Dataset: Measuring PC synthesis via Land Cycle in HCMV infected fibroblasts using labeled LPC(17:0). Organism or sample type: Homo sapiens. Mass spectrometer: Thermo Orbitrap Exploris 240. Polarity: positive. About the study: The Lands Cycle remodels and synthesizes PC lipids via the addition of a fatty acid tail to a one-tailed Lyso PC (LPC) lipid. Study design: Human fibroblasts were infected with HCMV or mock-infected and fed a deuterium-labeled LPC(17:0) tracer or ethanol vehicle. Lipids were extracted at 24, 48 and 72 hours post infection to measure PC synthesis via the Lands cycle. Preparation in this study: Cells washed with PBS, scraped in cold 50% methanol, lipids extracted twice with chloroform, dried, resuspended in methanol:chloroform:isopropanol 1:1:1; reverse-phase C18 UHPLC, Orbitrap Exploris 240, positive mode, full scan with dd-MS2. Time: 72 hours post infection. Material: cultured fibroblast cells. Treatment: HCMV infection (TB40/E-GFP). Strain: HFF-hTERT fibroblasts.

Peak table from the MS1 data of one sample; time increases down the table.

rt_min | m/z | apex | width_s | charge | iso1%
8.00 | 601.5565 | 3.1e5 | 4 | - | -
8.00 | 643.6060 | 2.7e5 | 4 | - | -
8.00 | 811.1000 | 2.7e5 | 7 | - | -
8.00 | 800.1073 | 2.4e5 | 6 | - | -
8.00 | 871.7706 | 2.2e5 | 4 | - | -
8.00 | 752.6374 | 2.0e5 | 5 | - | -
8.00 | 537.5347 | 1.5e5 | 5 | - | -
8.01 | 742.5738 | 1.2e6 | 17 | 1 | 48
8.01 | 770.6497 | 1.1e6 | 4 | 1 | 46
8.01 | 680.6188 | 4.9e5 | 10 | - | -
8.01 | 852.6107 | 2.8e5 | 7 | - | -
8.01 | 398.3631 | 2.6e5 | 22 | - | -
8.02 | 601.4806 | 4.4e5 | 10 | 1 | 49
8.02 | 895.5756 | 3.0e5 | 9 | - | -
8.02 | 813.1145 | 2.6e5 | 8 | - | -
8.02 | 872.5707 | 1.9e5 | 8 | - | -
8.02 | 832.6083 | 1.8e5 | 12 | - | -
8.02 | 685.6503 | 1.6e5 | 6 | - | -
8.02 | 833.2414 | 1.5e5 | 11 | - | -
8.03 | 466.2584 | 2.1e5 | 12 | - | -
8.03 | 562.4101 | 1.5e5 | 14 | - | -
8.04 | 794.5689 | 9.0e5 | 10 | 1 | 43
8.04 | 843.6634 | 5.2e5 | 10 | 1 | 72
8.04 | 809.6510 | 4.7e5 | 4 | - | -
8.04 | 883.6176 | 3.9e5 | 8 | 1 | 64
8.04 | 828.6925 | 2.9e5 | 4 | - | -
8.04 | 869.5623 | 1.5e5 | 7 | - | -
8.04 | 739.6004 | 1.5e5 | 10 | - | -
8.04 | 546.3591 | 1.0e5 | 4 | - | -
8.05 | 806.5670 | 8.9e5 | 6 | 1 | 55
8.05 | 879.5892 | 4.0e5 | 9 | - | -
8.05 | 684.6136 | 2.6e5 | 14 | - | -
8.05 | 1363.8804 | 2.5e5 | 5 | 1 | 89
8.05 | 850.6740 | 2.0e5 | 3 | - | -
8.05 | 613.1820 | 2.0e5 | 6 | - | -
8.05 | 574.5555 | 1.6e5 | 5 | - | -
8.05 | 831.6038 | 1.2e5 | 2 | - | -
8.06 | 886.5711 | 4.1e5 | 4 | - | -
8.06 | 279.1591 | 1.7e5 | 13 | - | -
8.07 | 897.7867 | 5.0e5 | 5 | 1 | 70
8.07 | 778.6558 | 4.4e5 | 4 | - | -
8.07 | 502.3525 | 2.6e5 | 9 | - | -
8.07 | 634.5407 | 2.4e5 | 6 | 1 | 61
8.07 | 616.5384 | 2.4e5 | 11 | - | -
8.07 | 515.4128 | 2.1e5 | 4 | - | -
8.07 | 520.4359 | 2.0e5 | 7 | - | -
8.07 | 813.5455 | 1.8e5 | 10 | - | -
8.07 | 639.4958 | 1.4e5 | 6 | - | -
8.08 | 1124.8027 | 1.0e6 | 5 | 1 | 73
8.08 | 781.5754 | 2.7e5 | 12 | - | -
8.08 | 718.6342 | 2.7e5 | 4 | - | -
8.08 | 948.7351 | 2.4e5 | 4 | - | -
8.08 | 644.5729 | 1.9e5 | 8 | - | -
8.08 | 554.5188 | 1.8e5 | 4 | - | -
8.08 | 840.5732 | 1.7e5 | 6 | - | -
8.08 | 726.6618 | 1.6e5 | 7 | - | -
8.08 | 748.5275 | 1.3e5 | 4 | - | -
8.08 | 685.6158 | 1.3e5 | 8 | - | -
8.08 | 588.5542 | 1.2e5 | 6 | - | -
8.08 | 572.4371 | 1.1e5 | 4 | - | -
8.08 | 905.6033 | 1.0e5 | 7 | - | -
8.09 | 1146.7844 | 7.9e5 | 4 | 1 | 79
8.09 | 550.5555 | 3.0e5 | 4 | - | -
8.09 | 888.5720 | 2.9e5 | 4 | - | -
8.09 | 673.6501 | 2.6e5 | 4 | - | -
8.09 | 874.5723 | 2.0e5 | 6 | - | -
8.09 | 594.5633 | 1.3e5 | 3 | - | -
8.09 | 876.5733 | 1.2e5 | 4 | - | -
8.10 | 668.6189 | 1.1e6 | 7 | 1 | 52
8.10 | 589.4803 | 8.3e5 | 7 | 1 | 44
8.10 | 669.6868 | 6.2e5 | 4 | 1 | 41
8.10 | 590.5478 | 6.0e5 | 4 | 1 | 39
8.10 | 766.6547 | 4.2e5 | 3 | - | -
8.10 | 798.5382 | 2.8e5 | 10 | - | -
8.10 | 568.3633 | 2.5e5 | 12 | - | -
8.10 | 582.5819 | 2.3e5 | 3 | - | -
8.10 | 695.6838 | 2.2e5 | 3 | - | -
8.10 | 848.6138 | 2.1e5 | 13 | - | -
8.10 | 1141.8288 | 1.6e5 | 3 | - | -
8.10 | 889.6377 | 1.5e5 | 5 | - | -
8.11 | 836.6142 | 1.1e6 | 11 | 1 | 60
8.11 | 549.4876 | 6.4e5 | 7 | 1 | 44
8.11 | 864.6114 | 3.4e5 | 5 | 1 | 56
8.11 | 589.5556 | 2.3e5 | 4 | - | -
8.11 | 704.5583 | 2.2e5 | 10 | 1 | 64
8.11 | 654.6029 | 2.1e5 | 5 | - | -
8.11 | 712.6253 | 1.9e5 | 4 | - | -
8.11 | 268.2999 | 1.8e5 | 4 | - | -
8.11 | 502.4101 | 1.5e5 | 10 | - | -
8.11 | 504.3095 | 1.2e5 | 4 | - | -
8.11 | 479.3923 | 1.2e5 | 5 | - | -
8.11 | 700.6360 | 1.1e5 | 4 | - | -
8.11 | 630.4790 | 1.0e5 | 5 | - | -
8.11 | 795.6069 | 9.4e4 | 3 | - | -
8.12 | 862.5708 | 7.0e5 | 6 | 1 | 61
8.12 | 837.6850 | 3.7e5 | 7 | - | -
8.12 | 884.5541 | 2.7e5 | 4 | - | -
8.12 | 1375.8795 | 2.0e5 | 4 | 1 | 87
8.12 | 975.7536 | 1.8e5 | 4 | - | -
8.12 | 594.5114 | 1.4e5 | 4 | - | -
